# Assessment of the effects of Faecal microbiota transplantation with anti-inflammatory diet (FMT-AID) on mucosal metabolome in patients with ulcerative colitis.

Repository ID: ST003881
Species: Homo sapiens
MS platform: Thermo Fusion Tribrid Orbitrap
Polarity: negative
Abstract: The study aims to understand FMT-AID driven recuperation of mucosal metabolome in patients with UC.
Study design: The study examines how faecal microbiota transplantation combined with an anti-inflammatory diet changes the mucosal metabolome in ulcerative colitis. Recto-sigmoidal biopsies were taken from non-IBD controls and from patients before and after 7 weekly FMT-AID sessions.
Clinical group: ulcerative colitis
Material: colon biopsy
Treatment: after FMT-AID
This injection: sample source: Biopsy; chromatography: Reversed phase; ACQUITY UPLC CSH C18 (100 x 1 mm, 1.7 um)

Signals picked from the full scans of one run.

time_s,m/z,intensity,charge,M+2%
113,189.8709,6.5e4,-,-
113,164.9274,6.4e4,-,-
113,243.7910,6.1e4,-,-
113,121.9441,5.8e4,-,-
113,165.8442,5.3e4,-,-
113,206.8403,5.2e4,-,-
113,181.8391,4.9e4,-,-
113,124.8913,3.8e4,-,-
113,219.9318,3.8e4,-,-
113,339.8543,3.5e4,-,-
113,181.9176,3.5e4,-,-
113,213.8737,2.9e4,-,-
113,124.8947,2.7e4,-,-
113,184.9550,2.6e4,-,-
113,431.0350,2.6e4,-,-
113,159.8788,2.5e4,-,-
113,137.8992,2.5e4,-,-
113,310.9697,2.4e4,-,-
113,253.9085,2.3e4,-,-
113,256.8469,2.3e4,-,-
113,231.8638,2.1e4,-,-
113,409.0527,1.9e4,-,-
113,126.8812,1.9e4,-,-
113,270.9722,1.8e4,-,-
113,422.9551,1.7e4,-,-
115,119.9471,2.1e5,-,-
115,185.8753,2.1e5,-,-
115,219.8457,1.7e5,-,-
115,213.8896,1.4e5,-,-
115,262.9296,9.2e4,-,-
115,215.8865,8.7e4,-,-
115,135.9021,8.4e4,-,-
115,181.9474,8.4e4,-,-
115,227.8947,8.3e4,-,-
115,187.8737,8.2e4,-,-
115,229.8824,7.6e4,-,-
115,105.0194,6.5e4,-,-
115,267.8487,6.1e4,-,-
115,226.8244,6.0e4,-,-
115,219.8631,5.3e4,-,-
115,232.8591,5.1e4,-,-
115,229.8746,4.8e4,-,-
115,184.8788,4.6e4,-,-
115,275.9981,4.6e4,-,-
115,231.8806,4.5e4,-,-
115,176.8750,4.1e4,-,-
115,199.8992,4.0e4,-,-
115,275.8805,4.0e4,-,-
115,242.8880,3.8e4,-,-
115,230.8434,3.4e4,-,-
115,298.9064,3.1e4,-,-
115,359.8803,3.1e4,-,-
115,234.8561,2.9e4,-,-
115,264.9266,2.8e4,-,-
115,166.9752,2.8e4,-,-
115,251.8228,2.5e4,-,-
115,361.8776,2.4e4,-,-
115,372.9750,2.3e4,-,-
115,284.0159,2.2e4,-,-
115,312.9122,2.1e4,-,-
115,231.8718,2.0e4,-,-
116,252.9008,2.6e5,-,-
116,224.8273,2.2e5,-,-
116,114.9341,2.1e5,-,-
116,222.8302,2.1e5,-,-
116,249.0036,1.6e5,-,-
116,254.8978,1.4e5,-,-
116,151.0298,1.3e5,-,-
116,118.9269,1.2e5,-,-
116,265.8515,1.1e5,-,-
116,187.8613,1.1e5,-,-
116,197.9025,1.0e5,-,-
116,221.8430,1.0e5,-,-
116,272.9585,9.6e4,-,-
116,286.8823,9.4e4,-,-
116,163.8975,9.1e4,-,-
116,187.0031,8.9e4,-,-
116,151.0220,8.4e4,-,-
116,258.8197,8.0e4,-,-
116,210.9821,7.8e4,-,-
116,119.9076,6.8e4,-,-
116,189.8583,6.5e4,-,-
116,253.8275,6.4e4,-,-
116,290.9451,6.1e4,-,-
116,256.8226,5.8e4,-,-
116,348.8891,5.8e4,-,-
116,311.8840,5.8e4,-,-
116,270.9856,5.2e4,-,-
116,350.8861,4.7e4,-,-
116,294.8686,4.3e4,-,-
116,261.8138,3.7e4,-,-
116,151.0207,3.6e4,-,-
116,256.8949,2.9e4,-,-
116,295.9489,2.2e4,-,-
116,274.9842,1.7e4,-,-
118,213.0132,2.4e5,-,-
118,250.9520,2.2e5,-,-
118,152.0232,2.0e5,-,-
118,236.0042,2.0e5,-,-
118,280.0694,1.8e5,-,-
